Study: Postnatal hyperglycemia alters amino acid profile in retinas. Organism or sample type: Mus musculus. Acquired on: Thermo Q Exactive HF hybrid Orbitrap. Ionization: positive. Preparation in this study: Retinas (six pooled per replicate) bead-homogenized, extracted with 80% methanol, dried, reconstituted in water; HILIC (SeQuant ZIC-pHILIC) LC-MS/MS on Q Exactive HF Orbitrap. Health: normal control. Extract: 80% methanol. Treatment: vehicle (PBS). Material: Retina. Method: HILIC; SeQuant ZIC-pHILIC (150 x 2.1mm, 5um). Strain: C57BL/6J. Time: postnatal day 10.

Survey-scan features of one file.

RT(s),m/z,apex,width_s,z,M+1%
408,279.2532,2.3e4,23,-,-
408,232.0635,2.2e4,23,-,-
408,166.6756,2.1e4,12,-,-
409,144.0807,2.6e5,17,1,12
409,149.0231,2.0e5,18,1,11
409,246.1331,1.4e5,20,-,-
409,190.0859,1.2e5,16,-,-
409,140.0792,1.2e5,14,-,-
409,198.0950,1.1e5,15,-,-
409,158.0897,8.8e4,14,-,-
409,331.1647,7.6e4,11,1,25
409,148.0754,4.8e4,13,-,-
409,121.0780,4.6e4,15,-,-
409,875.9170,4.5e4,29,-,-
409,245.1491,4.2e4,19,-,-
409,302.0282,3.9e4,12,-,-
409,353.1466,3.6e4,13,-,-
409,431.1647,3.0e4,16,-,-
409,98.0781,2.9e4,14,-,-
409,206.0664,2.9e4,39,-,-
409,461.6240,2.6e4,24,-,-
409,161.1071,2.6e4,14,-,-
409,628.3189,2.4e4,25,-,-
409,165.1134,2.2e4,23,-,-
409,165.4955,2.2e4,8,-,-
409,136.6055,2.1e4,10,-,-
411,167.0834,1.6e5,16,1,14
411,166.2021,9.6e4,7,-,-
411,120.0579,9.6e4,13,-,-
411,165.9689,9.4e4,9,-,-
411,152.1072,9.3e4,16,-,-
411,136.9875,7.3e4,7,-,-
411,421.1374,6.9e4,18,-,-
411,110.0780,3.8e4,11,-,-
411,120.0090,2.8e4,9,-,-
411,219.0738,2.8e4,16,-,-
411,120.1523,2.6e4,11,-,-
412,176.1550,2.6e5,17,-,-
412,194.0842,1.2e5,27,-,-
412,303.1215,7.9e4,10,-,-
412,129.1309,6.5e4,16,-,-
412,213.0942,4.4e4,10,-,-
412,628.3271,2.8e4,21,-,-
412,254.0904,2.8e4,15,-,-
412,279.0929,2.6e4,85,-,-
412,904.7931,2.5e4,8,-,-
412,166.2354,2.4e4,11,-,-
412,100.5308,2.2e4,21,-,-
412,186.9375,2.1e4,13,-,-
413,220.0769,2.6e5,20,-,-
413,176.0702,2.2e5,17,-,-
413,311.1481,1.7e5,13,-,-
413,397.1105,7.5e4,17,-,-
413,407.1375,7.0e4,14,-,-
413,324.1062,4.3e4,8,-,-
413,876.1169,3.8e4,16,-,-
413,222.8143,3.6e4,25,-,-
413,313.1488,3.1e4,12,-,-
413,247.0919,2.9e4,17,-,-
415,110.0352,1.4e5,21,-,-
415,160.0247,1.1e5,23,-,-
415,296.0629,1.0e5,15,-,-
415,370.1150,8.5e4,17,-,-
415,307.1507,4.6e4,18,-,-
415,199.1161,3.9e4,17,-,-
415,160.0616,2.8e4,19,-,-
415,231.1430,2.7e4,23,-,-
415,228.2067,2.6e4,22,-,-
415,279.2558,2.3e4,9,-,-
415,226.1949,2.1e4,25,-,-
416,311.0395,1.0e5,13,-,-
416,119.0355,9.3e4,19,-,-
416,120.0659,8.2e4,23,-,-
416,94.0405,5.2e4,14,-,-
416,239.9937,4.8e4,17,-,-
416,346.0882,3.7e4,7,-,-
416,274.0807,2.2e4,10,-,-
417,164.0374,7.2e4,18,-,-
417,384.0672,2.9e4,19,-,-
417,151.0611,2.7e4,21,-,-
417,137.4875,2.3e4,19,-,-
418,159.0642,1.0e5,14,-,-
418,250.0422,7.7e4,18,-,-
418,260.0694,3.6e4,21,-,-
418,145.0134,2.6e4,101,-,-
418,262.1159,2.5e4,13,-,-
418,294.9745,2.4e4,17,-,-
418,195.1225,2.3e4,37,-,-
418,137.4902,2.2e4,18,-,-
420,112.0721,2.7e4,21,-,-
420,136.6033,2.4e4,21,-,-
420,128.0819,2.1e4,9,-,-
421,181.0093,2.0e5,17,-,-
421,202.9913,4.8e4,12,-,-
421,386.1179,2.3e4,15,-,-
421,146.0268,2.1e4,15,-,-
422,364.1357,1.9e5,13,1,14
422,182.1034,1.4e5,19,-,-
422,148.0602,7.7e4,17,-,-
422,153.0705,4.2e4,14,-,-
422,876.3185,3.8e4,25,-,-
422,137.1618,2.8e4,10,-,-
423,158.9916,1.0e5,14,-,-
423,138.0199,3.5e4,6,-,-
423,138.0788,2.8e4,6,-,-
423,112.0294,2.7e4,15,-,-
423,83.0475,2.4e4,13,-,-
425,206.1020,7.8e4,18,-,-
425,73.0767,2.5e4,9,-,-
425,455.1881,2.2e4,13,-,-
425,142.1226,2.1e4,13,-,-
426,256.0585,4.5e4,14,-,-
426,212.1516,4.0e4,10,-,-
426,140.9590,2.5e4,16,-,-
426,296.0509,2.2e4,9,-,-
426,137.9838,2.2e4,12,-,-
427,269.1239,1.2e5,16,1,12
427,168.9457,6.7e4,14,-,-
427,144.9274,3.8e4,16,-,-
427,400.8870,3.8e4,28,-,-
427,234.9173,3.8e4,14,-,-
427,106.9720,2.9e4,21,-,-
427,212.0324,2.1e4,17,-,-
429,250.0793,7.7e4,17,-,-
429,218.9360,2.4e4,14,-,-
429,174.0759,2.3e4,16,-,-
429,278.9025,2.2e4,12,-,-
430,139.0977,7.7e4,19,-,-
430,146.0447,5.1e4,16,-,-
430,246.1443,2.4e4,31,-,-
431,268.1399,2.6e5,15,-,-
431,262.1103,4.3e4,19,-,-
434,172.0965,1.3e5,26,-,-
434,275.1569,8.8e4,15,-,-
434,216.0579,8.1e4,11,-,-
435,269.1432,3.0e4,15,-,-
435,266.1173,2.8e4,16,-,-
435,223.0749,2.6e4,12,-,-
435,148.0966,2.5e4,21,-,-
435,242.1130,2.4e4,20,-,-
437,177.0877,7.9e4,15,-,-
437,140.1250,3.3e4,7,-,-
438,176.0655,1.7e5,15,-,-
438,139.0887,1.2e5,7,-,-
438,183.0827,5.6e4,18,-,-
438,188.1278,5.2e4,19,-,-
438,118.0501,4.3e4,17,-,-
438,239.1022,2.7e4,22,-,-
439,217.0678,2.4e5,14,1,8
439,132.0744,2.2e5,10,1,13
439,261.0428,6.6e4,14,-,-
439,258.1079,6.3e4,17,-,-
439,126.0663,4.0e4,23,-,-
441,209.0916,8.9e4,17,-,-
441,277.9214,5.0e4,11,-,-
441,166.0972,4.4e4,97,-,-
441,343.1891,4.1e4,20,-,-
441,404.0318,3.2e4,13,-,-
441,138.1027,3.1e4,15,-,-
441,221.0917,3.0e4,18,-,-
441,285.2167,2.9e4,18,-,-
441,268.0600,2.9e4,10,-,-
441,377.2500,2.3e4,13,-,-
441,329.1418,2.3e4,12,-,-
442,85.0290,2.1e5,5,-,-
442,139.0890,1.9e5,15,-,-
442,139.1494,9.2e4,21,-,-
442,319.0541,8.6e4,18,-,-
442,154.0836,5.8e4,14,-,-
442,140.1252,5.7e4,11,-,-
442,92.0946,3.9e4,20,-,-
442,200.0481,3.1e4,7,-,-
442,362.8989,2.4e4,7,-,-
444,148.9932,9.6e4,13,-,-
444,76.0399,7.1e4,39,-,-
444,210.0786,5.6e4,15,-,-
444,122.0692,4.7e4,14,-,-
444,350.1914,4.6e4,10,-,-
444,427.1079,3.3e4,8,-,-
444,142.9479,2.4e4,44,-,-
444,181.0393,2.3e4,11,-,-
445,139.1482,1.9e5,15,-,-
445,241.0790,1.5e5,18,-,-
445,133.0989,1.4e5,18,-,-
445,192.9441,9.9e4,13,-,-
445,370.2331,6.2e4,15,-,-
445,141.1232,6.1e4,17,-,-
445,258.0943,4.0e4,13,-,-
445,186.0869,3.2e4,8,-,-
445,312.1105,2.6e4,17,-,-
445,137.1123,2.6e4,15,-,-
446,180.1454,1.6e5,15,-,-
446,259.1032,2.9e4,13,-,-
446,346.0205,2.5e4,12,-,-
448,204.0166,7.5e4,8,-,-
448,200.0485,6.2e4,13,-,-
448,461.0248,4.8e4,8,-,-
448,184.0604,2.8e4,6,-,-
449,190.0821,1.3e5,10,-,-
449,243.1698,8.0e4,18,-,-
